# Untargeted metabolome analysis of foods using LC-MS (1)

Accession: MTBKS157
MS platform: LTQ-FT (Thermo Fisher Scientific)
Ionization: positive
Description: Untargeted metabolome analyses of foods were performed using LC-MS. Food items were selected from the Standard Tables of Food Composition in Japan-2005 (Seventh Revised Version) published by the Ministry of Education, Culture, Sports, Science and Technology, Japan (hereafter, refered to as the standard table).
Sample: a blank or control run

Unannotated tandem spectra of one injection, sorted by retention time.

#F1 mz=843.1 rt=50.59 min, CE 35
major, > 20 %: 741.1 / 755.5 / 765.8 / 806.2 / 832.6

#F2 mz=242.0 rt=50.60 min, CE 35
major, > 20 %: 200.9
moderate, 5–20 %: 148.8 / 196.1 / 205.1 / 209.1 / 213.9 / 224.2
minor, ≤ 5 %: 88.2 / 120.8

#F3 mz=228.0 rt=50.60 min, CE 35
major, > 20 %: 186.9
moderate, 5–20 %: 209.6 / 210.3 / 215.9
minor, ≤ 5 %: 203.6 / 207.4

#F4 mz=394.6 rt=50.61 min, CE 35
major, > 20 %: 122.9 / 149.5 / 151.1 / 261.7 / 286.3 / 292.4 / 349.4 / 350.0 / 354.0 / 359.1 / 362.9 / 376.1 / 377.4
moderate, 5–20 %: 327.1 / 338.7 / 345.4 / 351.2 / 373.4

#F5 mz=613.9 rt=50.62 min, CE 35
major, > 20 %: 223.1 / 439.8 / 508.4 / 555.6 / 560.2 / 573.6 / 576.0 / 585.3 / 612.1
moderate, 5–20 %: 595.7

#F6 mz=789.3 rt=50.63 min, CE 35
major, > 20 %: 597.1 / 743.4

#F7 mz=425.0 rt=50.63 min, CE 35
major, > 20 %: 266.2 / 383.5 / 390.3 / 407.3

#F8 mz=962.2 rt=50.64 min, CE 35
major, > 20 %: 894.5

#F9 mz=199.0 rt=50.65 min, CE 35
major, > 20 %: 96.8 / 158.0 / 181.0
moderate, 5–20 %: 69.1 / 76.8 / 81.1 / 82.9 / 90.8 / 96.2 / 100.0 / 112.9 / 121.2 / 141.0 / 143.0 / 152.9 / 163.0 / 164.1
minor, ≤ 5 %: 70.0 / 84.7 / 94.0 / 98.1 / 110.1 / 111.2 / 131.0 / 145.3

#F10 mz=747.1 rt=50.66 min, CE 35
major, > 20 %: 330.9 / 595.6 / 717.0 / 737.5
moderate, 5–20 %: 659.2

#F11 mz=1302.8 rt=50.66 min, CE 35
major, > 20 %: 1149.5
moderate, 5–20 %: 1209.9

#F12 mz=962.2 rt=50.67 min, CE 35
major, > 20 %: 321.3 / 644.7 / 896.7 / 945.1
